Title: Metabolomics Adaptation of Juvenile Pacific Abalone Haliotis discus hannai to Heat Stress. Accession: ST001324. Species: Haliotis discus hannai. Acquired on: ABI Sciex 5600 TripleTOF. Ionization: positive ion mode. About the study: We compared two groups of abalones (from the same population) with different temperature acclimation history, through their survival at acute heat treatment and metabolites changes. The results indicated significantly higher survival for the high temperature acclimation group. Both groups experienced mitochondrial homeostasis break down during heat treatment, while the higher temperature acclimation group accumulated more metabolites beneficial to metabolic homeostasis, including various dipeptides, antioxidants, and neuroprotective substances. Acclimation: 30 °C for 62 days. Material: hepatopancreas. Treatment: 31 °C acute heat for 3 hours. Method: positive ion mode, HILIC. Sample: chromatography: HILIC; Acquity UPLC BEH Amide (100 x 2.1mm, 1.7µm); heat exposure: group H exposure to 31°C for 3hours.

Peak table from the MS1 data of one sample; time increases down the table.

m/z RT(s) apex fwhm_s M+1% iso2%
83.060 69 2.1e3 6 - -
294.144 69 2.0e3 6 - -
425.216 69 1.8e3 9 - -
298.212 70 8.2e3 8 - -
593.272 70 3.3e3 14 - -
222.077 70 2.3e3 5 - -
354.263 70 1.8e3 6 - -
382.343 70 1.8e3 6 - -
293.196 70 1.7e3 3 - -
421.173 71 4.1e3 6 - -
334.141 71 3.0e3 8 - -
464.247 71 2.1e3 13 - -
308.159 72 7.6e3 6 - -
129.064 72 6.3e3 8 - -
216.177 72 6.0e3 35 - -
143.117 72 5.1e3 11 - -
784.603 72 3.6e3 7 55 -
333.205 72 3.5e3 13 - -
172.114 72 3.0e3 3 - -
156.101 72 2.9e3 7 - -
436.184 72 2.7e3 11 39 -
113.058 72 2.3e3 13 - -
594.270 72 1.7e3 15 - -
104.069 73 1.7e4 8 - -
300.191 73 8.5e3 16 - -
268.261 73 7.8e3 7 20 -
131.117 73 7.4e3 8 - -
307.189 73 7.4e3 10 - -
603.221 73 5.2e3 17 - -
101.069 73 2.8e3 5 - -
247.073 73 2.3e3 9 - -
621.230 73 1.9e3 17 52 -
788.634 73 1.8e3 9 34 -
1124.469 73 1.8e3 8 39 -
812.635 73 1.8e3 11 70 -
295.189 74 1.2e4 5 - -
286.272 74 6.2e3 6 18 -
786.619 74 4.4e3 8 48 -
313.200 74 3.6e3 4 - -
530.327 74 3.1e3 6 - -
184.132 74 2.8e3 24 - -
223.988 74 2.2e3 6 - -
117.090 74 2.1e3 3 - -
355.246 74 1.9e3 5 - -
597.484 74 1.8e3 6 - -
760.604 74 1.4e4 8 47 16
86.096 74 1.3e4 7 - -
758.589 74 1.3e4 8 56 -
332.220 74 4.5e3 13 - -
502.284 74 3.5e3 7 40 -
413.235 74 1.9e3 6 - -
120.043 74 1.8e3 16 - -
331.188 74 1.7e3 6 - -
310.085 74 1.7e3 19 - -
159.075 75 4.0e3 6 - -
632.341 75 1.9e3 8 - -
217.117 76 2.0e4 8 - -
116.070 76 5.8e3 8 - -
256.164 76 5.1e3 6 - -
209.163 76 4.7e3 28 17 -
249.156 76 3.0e3 15 - -
732.573 76 3.0e3 8 60 26
125.070 76 2.7e3 26 - -
288.288 76 2.5e3 6 - -
110.059 76 2.4e3 24 - -
242.173 76 2.4e3 12 - -
1123.465 76 2.2e3 7 - -
730.557 76 1.9e3 8 74 -
144.064 76 6.9e3 8 - -
257.148 76 5.7e3 9 - -
284.132 76 3.4e3 12 - -
272.257 78 1.7e4 6 27 -
132.080 78 4.9e3 11 - -
424.358 78 2.2e3 5 - -
347.169 78 1.8e3 7 - -
290.169 78 1.6e4 5 - -
218.209 78 1.3e4 8 16 -
211.106 78 8.4e3 10 - -
344.226 78 8.3e3 14 - -
327.200 78 3.9e3 13 - -
553.241 78 3.7e3 15 46 -
169.096 78 2.5e3 11 - -
355.128 78 2.1e3 9 31 -
351.164 79 3.8e3 7 - -
159.090 79 3.0e3 4 - -
367.281 79 2.4e3 8 30 -
88.075 80 7.6e3 82 - -
115.049 80 6.6e3 7 - -
70.065 80 3.0e3 9 - -
291.194 81 6.7e3 8 - -
262.237 81 3.2e3 7 - -
619.214 81 3.2e3 16 - -
152.069 81 3.0e3 19 - -
106.064 81 2.5e3 22 - -
208.082 81 2.1e3 7 - -
441.261 82 4.6e3 5 40 -
244.262 82 4.1e3 5 - -
314.242 82 3.3e3 18 - -
168.100 82 2.7e3 10 - -
498.326 82 2.1e3 9 32 -
